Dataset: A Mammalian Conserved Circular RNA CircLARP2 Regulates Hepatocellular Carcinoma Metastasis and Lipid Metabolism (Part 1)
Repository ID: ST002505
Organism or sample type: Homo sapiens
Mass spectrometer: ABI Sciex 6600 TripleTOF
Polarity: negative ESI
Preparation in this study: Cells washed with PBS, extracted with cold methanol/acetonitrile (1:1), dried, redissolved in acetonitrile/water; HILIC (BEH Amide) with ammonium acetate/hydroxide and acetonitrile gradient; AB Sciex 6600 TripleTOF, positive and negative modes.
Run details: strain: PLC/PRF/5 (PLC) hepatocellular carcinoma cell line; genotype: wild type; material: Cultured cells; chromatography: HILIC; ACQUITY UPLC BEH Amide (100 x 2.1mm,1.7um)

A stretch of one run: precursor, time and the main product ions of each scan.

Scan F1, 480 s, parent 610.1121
++++ (above 50% of base peak): 271.0541 / 253.0441 / 272.0985 | +++ (20-50%): 305.0440 / 306.0707 / 96.9738 / 303.0227 / 338.0402 | ++ (5-20%): 304.0632 / 78.9584 / 225.0526 / 287.0299 / 290.9737 / 337.0128 / 402.9906 / 548.1129 / 128.0350 / 143.0517 / 176.9386 / 181.0612 / 199.1096 / 209.0552 / 254.0734 / 259.0156 / 272.0637 / 289.0283 / 350.0969 / 386.9843

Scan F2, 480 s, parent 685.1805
++++ (above 50% of base peak): 685.1710 / 338.0454 / 306.0683 / 402.9878 | +++ (20-50%): 380.1047 / 272.0846 / 565.1354 | ++ (5-20%): 346.1303 / 360.9700 / 226.0783 / 254.0823 / 304.0632 / 667.1619 / 323.0328 / 403.9982 / 412.0789 / 254.0689 / 378.0966 / 424.9683 / 440.9399 / 587.0223 / 610.0882 | + (below 5%): 143.0432 / 256.0954 / 259.0111 / 260.0592 / 288.0593 / 305.0146

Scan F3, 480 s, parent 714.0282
++++ (above 50% of base peak): 714.0361 | +++ (20-50%): 616.0654 | ++ (5-20%): 384.9828 / 578.9883 / 616.0096 | + (below 5%): 287.0085 / 306.0756 / 328.0398 / 338.0480 / 346.1173 / 402.9793 / 403.9954 / 408.0073 / 685.1490 / 685.1821 / 134.0423 / 158.9220 / 272.9474 / 404.9987 / 578.9714 / 617.0703 / 695.9975 / 711.8151 / 78.9547 / 96.9655 / 111.0126 / 174.9760 / 176.9255

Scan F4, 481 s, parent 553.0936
++++ (above 50% of base peak): 96.9668 / 78.9597 | +++ (20-50%): 126.0600 / 128.0334 / 249.0567 / 253.0464 / 272.0915 / 323.0202 / 435.0908 | ++ (5-20%): 192.1078 / 199.1037 / 227.0639 / 231.0448 / 254.0711 / 259.0111 / 271.1397 / 281.0199 / 289.1335 / 292.9016 / 303.0227 / 336.9922 / 436.8070 / 455.0275

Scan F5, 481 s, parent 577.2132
++++ (above 50% of base peak): 403.0019 / 323.0252 / 384.9801 | +++ (20-50%): 176.9368 / 533.0103 / 158.9274 / 208.9841 | ++ (5-20%): 78.9597 / 111.0214 / 305.0048 / 305.0219 / 352.9579 / 403.9841 / 96.9682 / 254.9813 / 336.9715 / 400.9763 / 148.9668 / 154.9964 / 164.9584 / 190.9780 / 192.9891 / 211.0061 / 244.9207 / 252.9592 / 272.9498 / 288.9471 / 290.9569

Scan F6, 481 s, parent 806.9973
++++ (above 50% of base peak): 402.9878 | ++ (5-20%): 482.9621 | + (below 5%): 652.0379 / 806.9924 / 652.0594 / 403.9841 / 254.9790 / 304.9729 / 304.9876 / 401.7251 / 408.0130 / 426.0117 / 482.9992

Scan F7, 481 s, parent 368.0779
++++ (above 50% of base peak): 128.0318 / 171.0779 | +++ (20-50%): 74.0080 / 86.0244 / 120.0100 / 96.9696 / 127.0843 / 151.9830 / 153.0607 / 169.0604 | ++ (5-20%): 64.9487 / 78.9584 / 134.0211 / 151.0439 / 153.0711 / 169.0659 / 179.0456 / 221.0590 / 231.0405 / 269.9517

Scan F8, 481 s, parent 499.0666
++++ (above 50% of base peak): 323.0201 / 96.9723 | +++ (20-50%): 78.9571 / 402.9848 / 176.9367 / 210.9998 / 254.9363 / 272.9566 / 384.9799 | ++ (5-20%): 96.9585 / 111.0096 / 158.9202 / 243.0177 / 259.0133 / 272.9659 / 280.0149 / 280.0337 / 300.8618 / 318.8615 / 324.0335 / 401.1084 / 401.9926

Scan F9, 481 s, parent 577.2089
++++ (above 50% of base peak): 176.9367 / 402.9820 | +++ (20-50%): 384.9799 / 254.9924 / 323.0302 / 352.9605 | ++ (5-20%): 158.9273 / 305.0169 / 403.9925 / 533.0133 / 78.9571 / 96.9696 / 111.0214 / 190.9721 / 208.9820 / 254.9744 / 272.9520 / 148.9667 / 176.9591 / 208.9962 / 244.9228 / 288.9590 / 309.9645 / 317.0150 / 332.9417 / 385.9814 / 401.0015 / 499.0116

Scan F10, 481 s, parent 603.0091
++++ (above 50% of base peak): 402.9848 / 579.0219 / 603.0146 / 424.9739 | +++ (20-50%): 323.0201 / 323.0403 / 505.0122 / 349.0171 / 384.9937 / 426.9807 | ++ (5-20%): 305.0219 / 334.9599 / 384.9717 / 404.0009 / 410.9671 / 410.9814 / 424.9333 / 523.0203 / 584.9608 / 585.1987 / 78.9571 / 111.0155 / 158.9167 / 254.9857 / 259.0201 / 260.9549 / 296.9845 / 379.9950

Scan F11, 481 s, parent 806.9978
++++ (above 50% of base peak): 402.9933 | ++ (5-20%): 482.9589 / 806.9960 / 403.9925 | + (below 5%): 482.9743 / 158.9202 / 401.7306

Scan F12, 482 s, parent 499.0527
++++ (above 50% of base peak): 323.0352 | +++ (20-50%): 403.0102 / 78.9609 / 158.9291 / 254.9408 / 384.9799 | ++ (5-20%): 96.9668 / 211.0141 / 254.9565 / 272.9566 / 111.0140 / 111.0273 / 176.9311 / 259.0155 / 272.9427 / 272.9729 / 280.0125 / 300.8716 / 305.0145 / 323.0630 / 324.0538 / 382.8600 / 402.9707 / 403.0243

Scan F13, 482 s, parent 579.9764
++++ (above 50% of base peak): 403.9925 / 402.9905 | +++ (20-50%): 324.0285 / 323.0251 | ++ (5-20%): 254.9924 / 255.9919 / 158.9255 / 385.9814 / 111.0184 | + (below 5%): 384.9827 / 306.0190 / 305.0145 / 78.9584 / 404.9929 / 96.9668 / 290.9664 / 112.0215 / 334.9496 / 272.9543 / 325.0309

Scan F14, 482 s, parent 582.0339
++++ (above 50% of base peak): 403.9925 / 402.9961 / 580.0231 | +++ (20-50%): 582.0350 / 406.0002 / 324.0285 / 323.0251 / 404.9985 / 255.9896 / 254.9901 / 325.0284 | ++ (5-20%): 326.0348 / 158.9291 / 385.9869 / 78.9609 / 111.0184 / 256.9933 / 306.0239 / 305.0145 | + (below 5%): 384.9827 / 386.9758 / 258.0011 / 96.9723 / 192.9910 / 387.9854 / 579.0151 / 112.0215 / 272.9474

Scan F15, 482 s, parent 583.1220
++++ (above 50% of base peak): 405.0013 / 407.0031 / 325.0309 / 406.0002 / 323.0226 / 402.9905 | +++ (20-50%): 403.9896 / 580.0231 / 324.0310 / 326.0348 / 256.9910 / 258.9997 / 386.9897 | ++ (5-20%): 158.9238 / 254.9857 / 255.9851 / 259.0223 / 290.9688 / 327.0251 / 385.9842 / 78.9559 / 111.0155 / 258.0011 / 305.0096 / 308.0256 / 384.9827 / 385.9952 / 387.9937

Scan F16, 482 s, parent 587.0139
++++ (above 50% of base peak): 410.9757 / 587.0118 | ++ (5-20%): 342.9171 / 474.9973 / 280.9467 / 298.9565 / 406.9889 / 428.9778 / 428.9894 / 470.9513 / 488.9495 / 580.0299 / 582.0248 / 583.0185 | + (below 5%): 78.9584 / 122.9696 / 158.9238 / 218.9623 / 241.0045 / 254.9767 / 280.9774 / 314.9045 / 316.9475 / 323.0150 / 323.0377 / 324.0184 / 325.0182 / 325.0334

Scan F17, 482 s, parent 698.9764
++++ (above 50% of base peak): 601.0081 / 424.9710 | ++ (5-20%): 402.9933 / 620.0439 / 425.9709 / 668.0403 / 668.0548

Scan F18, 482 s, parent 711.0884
++++ (above 50% of base peak): 323.0327 / 402.9905 / 535.0493 / 579.0016 | +++ (20-50%): 254.9901 / 272.9915 / 387.0367 / 535.0200 / 667.1871 | ++ (5-20%): 96.9737 / 384.9689 / 386.9897 / 402.9622 / 424.9652 / 455.0484 / 600.9771 / 601.0219 / 693.2494 / 709.0583

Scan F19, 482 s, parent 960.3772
++++ (above 50% of base peak): 960.3642 | ++ (5-20%): 579.0219 / 755.0466 / 826.2495 / 942.3652 | + (below 5%): 402.9989 / 579.0523 / 942.3911 / 254.9924 / 402.9792 / 578.9745 / 675.2067 / 863.1157 / 957.3445

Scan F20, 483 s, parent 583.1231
++++ (above 50% of base peak): 407.0034 / 404.9904 / 323.0229 / 325.0261 | +++ (20-50%): 387.1199 / 402.9908 / 327.0355 / 405.9949 / 78.9585 / 256.9935 | ++ (5-20%): 403.9900 / 254.9859 / 307.0205 / 290.9691 / 324.0237 / 326.0300 / 328.0400 / 111.0185 / 158.9257 / 258.0014 / 259.0226 / 386.9900 / 546.8901 / 160.9247 / 255.9898 / 258.9954 / 305.0197 / 388.9800

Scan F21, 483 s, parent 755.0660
++++ (above 50% of base peak): 579.0292 | +++ (20-50%): 402.9880 / 323.0254 / 431.0207 | ++ (5-20%): 254.9904 / 499.0749 / 328.0578 / 580.0507 | + (below 5%): 272.9987 / 96.9683 / 384.9996 / 426.0177 / 481.0405 / 78.9622 / 236.9796 / 272.9871 / 305.0147 / 325.0362 / 403.9843 / 406.9892 / 426.0438 / 430.9857 / 500.0673 / 656.9235 / 656.9955 / 752.6824

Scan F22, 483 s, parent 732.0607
++++ (above 50% of base peak): 328.0451 / 402.9937 | ++ (5-20%): 404.0013 / 327.0432 / 408.0104 | + (below 5%): 329.0460 / 410.9818 / 111.0141 / 278.9721 / 384.9803 / 158.9239 / 172.0406 / 401.7225 / 584.9817 / 634.0447 / 634.0942 / 714.2242

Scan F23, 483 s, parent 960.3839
++++ (above 50% of base peak): 328.0425 / 402.9880 / 826.2745 / 942.3488 | +++ (20-50%): 313.1518 / 732.0246 / 732.0550 / 732.2565 / 861.9363 / 943.3585 / 957.3411 | ++ (5-20%): 96.9697 / 403.9872 / 530.3149 / 732.0854 / 732.2261 / 826.2260 / 844.9749 / 862.0683 / 862.8978 / 889.8685 / 957.3672 / 957.7237

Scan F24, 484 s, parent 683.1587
++++ (above 50% of base peak): 683.1602 / 378.0909 | +++ (20-50%): 143.0432 / 328.0498 / 304.0605 / 128.0381 / 158.9273 | ++ (5-20%): 327.0453 / 306.0779 / 376.0827 / 134.0471 / 175.0149 / 179.0456 / 254.0732 / 272.0914 / 344.0993 / 665.1415 / 169.0603 / 171.0484 / 197.0567 / 210.0905 / 226.0866 / 410.0816 / 78.9571 / 100.0066 / 105.9983 / 111.0125 / 120.0099

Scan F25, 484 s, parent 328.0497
++++ (above 50% of base peak): 111.0081 | +++ (20-50%): 266.0458 / 172.0422 / 110.0243 | ++ (5-20%): 43.0006 / 222.0587 / 154.9998 / 128.0349 / 196.0619 | + (below 5%): 178.0505 / 240.0521 / 67.0202 / 85.0264 / 238.0577 / 248.0420 / 78.9634 / 83.0120 / 150.0353 / 152.0679 / 154.0252 / 154.0357 / 155.0156 / 199.0064 / 212.0768 / 224.0376 / 248.0265 / 256.0705 / 284.0570

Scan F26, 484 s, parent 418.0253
++++ (above 50% of base peak): 240.0499 / 110.0243 | +++ (20-50%): 128.0381 / 96.9626 | ++ (5-20%): 302.0498 / 169.0585 / 196.0619 / 216.0466 / 176.9348 / 284.0405 / 187.0755 / 127.0526 / 78.9571 | + (below 5%): 111.0081 / 172.0625 / 298.8641 / 71.0144 / 96.0089 / 101.0703 / 111.0169 / 132.0309 / 145.0618 / 146.0417 / 158.9131 / 168.0260 / 212.0277 / 280.8454 / 400.0818

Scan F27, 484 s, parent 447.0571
++++ (above 50% of base peak): 236.0652 / 240.0499 / 110.0257 | +++ (20-50%): 326.0373 / 128.0333 / 96.9613 / 176.9404 / 294.0689 / 328.0524 | ++ (5-20%): 158.9308 / 172.0680 / 187.0755 / 196.0540 / 302.0523 / 326.0576 / 349.0485 / 350.0993 / 78.9559 / 96.0075 / 111.0051 / 127.0479 / 150.0233 / 199.0124 / 216.0404 / 250.0799 / 276.0459 / 284.0334 / 312.9526

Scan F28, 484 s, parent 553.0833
++++ (above 50% of base peak): 271.0586 / 272.0821 / 272.0914 / 338.0633 | +++ (20-50%): 160.0096 / 196.0166 / 197.0567 / 221.0506 / 227.9921 / 236.0566 / 240.0456 / 254.0754 / 259.0155 / 306.0656 / 320.0871 / 323.0326 / 326.0652 / 328.0473 / 338.1020 / 356.8331 / 370.0603 / 370.0873 / 435.1052 / 454.9134 / 455.0662 / 535.0816

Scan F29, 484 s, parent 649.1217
++++ (above 50% of base peak): 328.0447 | +++ (20-50%): 649.1166 | ++ (5-20%): 636.0482 / 323.0326 / 402.9932 | + (below 5%): 312.0087 / 111.0169 / 176.9348 / 293.9821 / 327.0402 / 327.0605 / 329.0457 / 384.9716 / 502.0703 / 172.0385 / 240.0456 / 327.0199 / 340.8359 / 384.9385 / 526.1226 / 550.9288 / 551.0673 / 570.1165 / 637.0266

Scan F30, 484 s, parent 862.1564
++++ (above 50% of base peak): 862.1663 | ++ (5-20%): 328.0498 / 636.0375 / 649.1058 | + (below 5%): 515.1066 / 323.0149 / 328.0600 / 371.0557 / 409.0863 / 649.1201 / 844.1205

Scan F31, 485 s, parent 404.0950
++++ (above 50% of base peak): 158.9238 / 78.9571 | +++ (20-50%): 111.0185 / 112.0216 / 273.9582 | ++ (5-20%): 385.9787 / 272.9567 / 96.9682 / 306.0215 / 155.0471 / 324.0235 | + (below 5%): 173.0575 / 160.9300 / 176.9349 / 175.9829 / 274.9592 / 386.9842 / 159.9297 / 62.9654 / 80.9650 / 115.0021 / 96.0103 / 114.0203 / 168.0316 / 193.9918 / 290.9665 / 192.9911 / 128.0334

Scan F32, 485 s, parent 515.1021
++++ (above 50% of base peak): 304.0631 / 328.0372 / 327.0429 / 339.0743 / 143.0499 / 128.0366 | +++ (20-50%): 160.0062 / 175.0205 / 272.0892 / 306.0781 / 371.0532 / 78.9596 / 134.0488 / 158.9203 / 179.0363 / 210.0824 / 254.0778 / 172.0368 / 197.0588 / 226.0846 / 286.0523 / 426.0087 | ++ (5-20%): 96.9710 / 146.0468 / 169.0659 / 171.0779 / 176.0016 / 185.0363

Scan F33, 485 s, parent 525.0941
++++ (above 50% of base peak): 272.0869 / 142.0484 / 304.0533 / 186.0431 / 254.0778 / 339.0743 / 506.9182 | +++ (20-50%): 86.0231 / 128.0381 / 143.0432 / 202.0149 / 210.0906 / 225.0484 / 226.0782 / 275.0384 / 306.0584 / 306.0682 / 306.0781 / 338.0376 / 371.0450 / 425.0783 / 427.0825 / 506.8897 / 515.0909 / 525.1016 | ++ (5-20%): 96.9571 / 158.9185 / 158.9256

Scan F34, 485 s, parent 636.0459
++++ (above 50% of base peak): 636.0378 | +++ (20-50%): 323.0277 / 312.0114 | ++ (5-20%): 384.9773 / 402.9962 / 293.9991 | + (below 5%): 96.9696 / 324.0311 / 391.9701 / 78.9596 / 196.0226 / 272.0892 / 210.9958 / 272.9521 / 304.0656 / 330.0151 / 331.0727 / 393.9980 / 520.8856 / 96.9599 / 111.0200 / 128.0318 / 152.0385 / 158.9203 / 160.0026 / 176.9311 / 177.0302 / 280.0220

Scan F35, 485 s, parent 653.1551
++++ (above 50% of base peak): 573.1437 | ++ (5-20%): 397.1140 / 572.1417 / 636.0520 / 396.1066 / 323.0277 / 574.1432 / 636.0272 / 348.0806 / 346.0623 | + (below 5%): 296.0700 / 306.0830 / 329.0484 / 131.0351 / 175.0205 / 314.1022 / 380.0499 / 433.0912 / 78.9584 / 176.0295 / 295.0626 / 296.0893 / 312.0089 / 328.0500 / 383.9937 / 384.9773 / 398.1227 / 402.9849

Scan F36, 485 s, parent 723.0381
++++ (above 50% of base peak): 723.0342 | +++ (20-50%): 625.0576 | ++ (5-20%): 384.9745 / 691.0020 | + (below 5%): 398.9894 / 593.0327 / 626.0592 / 643.0559 / 111.0170 / 305.0096 / 305.0268 / 318.8566 / 319.0323 / 402.9990 / 417.0025 / 611.0360 / 611.0603 / 691.0315 / 112.0171 / 318.8416 / 337.0359 / 384.1121 / 399.0091 / 480.9909 / 513.0456 / 573.1302 / 573.1537 / 581.1913

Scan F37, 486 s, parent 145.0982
++++ (above 50% of base peak): 56.9961

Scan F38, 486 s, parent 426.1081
++++ (above 50% of base peak): 158.9256 / 328.0449 / 78.9609 / 134.0488 | +++ (20-50%): 408.0073 / 272.9590 | ++ (5-20%): 172.0423 / 111.0081 / 128.0334 / 266.0505 / 329.0509 / 305.0612 / 346.0519 / 143.0466 | + (below 5%): 290.9665 / 96.9696 / 154.9999 / 129.0370 / 175.0168 / 176.0221 / 255.0822 / 272.0892 / 74.0225 / 144.0449 / 160.0115 / 179.0419 / 197.0608 / 210.0865

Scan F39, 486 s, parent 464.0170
++++ (above 50% of base peak): 143.0466 / 328.0551 / 78.9584 | +++ (20-50%): 134.0504 / 158.9273 / 96.9696 / 166.9750 | ++ (5-20%): 209.0105 / 272.9637 / 128.0350 / 408.0044 / 112.0424 / 190.0141 / 210.0173 / 254.0106 / 287.9853 / 304.0705 / 305.0587 / 426.0145 / 112.0335 / 144.0112 / 155.0017 / 160.0079 / 172.0423 / 175.0094 / 180.0492 / 254.0017 | + (below 5%): 80.9637

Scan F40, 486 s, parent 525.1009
++++ (above 50% of base peak): 272.0915 / 143.0466 / 304.0509 / 96.9682 | +++ (20-50%): 96.9599 / 128.0366 / 160.0115 / 169.0622 / 185.0554 / 202.0109 / 444.9558 / 506.9119 | ++ (5-20%): 78.9609 / 112.0409 / 120.0116 / 124.0393 / 128.0413 / 142.0534 / 146.0502 / 175.0094 / 179.0570 / 190.0160 / 208.9983 / 220.0282 / 225.0505 / 243.0572 / 255.0755 / 273.0821

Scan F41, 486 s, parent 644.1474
++++ (above 50% of base peak): 338.0428 / 306.0781 / 644.1431 | +++ (20-50%): 272.0869 / 524.0943 / 482.1040 | ++ (5-20%): 304.0533 / 304.0705 / 482.0855 / 176.9367 / 240.0566 / 305.1004 / 323.0327 / 352.9579 / 426.0203 / 447.9932 / 448.0526 / 524.1329 / 155.0402 / 254.0800 / 290.9689 / 302.0427 / 308.3118 / 318.8566 / 337.0463 / 339.0640 / 339.0769 / 339.1028

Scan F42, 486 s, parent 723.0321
++++ (above 50% of base peak): 723.0267 / 691.0057 | +++ (20-50%): 625.0611 / 593.0361 | ++ (5-20%): 305.0096 / 384.9690 / 384.9856 / 611.0256 / 691.0500 / 111.0200 / 287.0013 / 398.9894 / 402.9793 / 428.8295 / 527.9260 / 592.9916 / 623.0708 / 643.0594 / 688.8171 / 691.1313 / 720.7502

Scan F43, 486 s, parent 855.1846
++++ (above 50% of base peak): 855.1876 | +++ (20-50%): 775.2108 | ++ (5-20%): 775.2772 | + (below 5%): 776.2361 / 498.1521 / 599.1839 / 599.2114 / 625.0646 / 691.0093 / 723.0153 / 776.2048 / 175.0224 / 451.5512 / 600.1990 / 690.9761 / 776.1774 / 852.4655 / 852.4901 / 853.4421

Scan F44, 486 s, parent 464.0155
++++ (above 50% of base peak): 143.0466 / 78.9572 / 96.9668 / 166.9750 / 209.0044 | +++ (20-50%): 158.9238 / 254.0017 / 78.9634 / 112.0394 / 190.0199 / 210.0132 / 287.9925 / 384.9828 / 464.0125 | ++ (5-20%): 78.9534 / 150.0371 / 156.0268 / 241.9828 / 272.9637 / 319.9742 / 344.0265 / 446.9470 / 128.0334 / 134.0439 / 136.9668 / 156.0145 / 175.0168 / 176.9424

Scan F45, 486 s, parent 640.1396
++++ (above 50% of base peak): 606.0654 | +++ (20-50%): 384.9773 | ++ (5-20%): 402.9906 / 362.0038 / 282.0337 / 323.0303 | + (below 5%): 607.0898 / 272.9521 / 300.0533 / 272.9707 / 305.0170 / 343.9874 / 78.9559 / 158.9220 / 176.9349 / 264.0283 / 383.7790 / 553.1113 / 604.1747 / 607.0447

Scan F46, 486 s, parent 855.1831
++++ (above 50% of base peak): 855.1713 | +++ (20-50%): 775.2225 | ++ (5-20%): 606.0688 | + (below 5%): 599.1908 / 640.1410 / 776.2283 / 361.9932 / 384.9856 / 458.0509 / 498.1458 / 607.0828 / 701.2341 / 175.0261 / 194.9461 / 259.0428 / 300.0362 / 378.0857 / 402.9821 / 458.0629 / 604.1540 / 715.1931 / 776.2048 / 837.1463 / 852.4615

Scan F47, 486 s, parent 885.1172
++++ (above 50% of base peak): 855.1754 | +++ (20-50%): 606.0827 / 408.0073 / 538.0504 / 798.0759 / 798.1076 / 426.0204 / 482.9529 / 599.1943 / 606.0516 / 750.0629 / 775.2186 / 775.2617 / 805.1293 / 856.1578 / 867.0877 / 868.0893 | ++ (5-20%): 78.9559 / 328.0373 / 402.0011 / 505.9696 / 520.0266 / 640.1197 / 640.1552 / 776.2166 / 786.9407 / 787.1181 / 806.1384

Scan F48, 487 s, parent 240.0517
++++ (above 50% of base peak): 110.0258

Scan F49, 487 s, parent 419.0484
++++ (above 50% of base peak): 96.9710 / 128.0366 / 78.9622 / 176.9368 / 115.0052 / 127.0574 / 199.0006 / 274.1001 | +++ (20-50%): 109.0405 / 132.0310 / 146.0452 / 194.0956 / 199.0660 / 238.0774 / 390.1141 | ++ (5-20%): 96.9558 / 114.0188 / 141.0354 / 145.0484 / 148.0233 / 150.9680 / 158.9203 / 169.0549 / 176.9517 / 181.0480 / 194.9422 / 197.0549 / 239.0584

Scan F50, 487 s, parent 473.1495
++++ (above 50% of base peak): 176.9330 / 128.0366 / 158.9220 / 374.9855 | +++ (20-50%): 78.9622 / 96.9710 / 114.9991 / 115.0082 / 143.0432 / 148.9890 / 176.9442 / 243.0967 / 306.0732 / 375.0046 / 473.1526 / 127.0479 / 143.0533 / 146.0384 / 160.0026 / 179.0382 / 182.0344 / 210.0763 / 210.9979 / 211.0693 / 224.1030 / 226.0381 / 238.8911 / 242.1162

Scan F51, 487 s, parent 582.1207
++++ (above 50% of base peak): 306.0756 / 404.9873 / 225.0421 / 277.0461 / 324.0387 / 403.0019 | +++ (20-50%): 96.9696 / 243.0594 / 259.0473 / 272.0915 / 323.0277 / 338.0351 / 403.9926 / 405.9975 | ++ (5-20%): 78.9547 / 125.0728 / 158.9238 / 160.0026 / 197.0529 / 254.0756 / 288.0616 / 326.0197 / 344.9889 / 345.0150 / 372.0635 / 372.1096 / 387.0921 / 387.9717
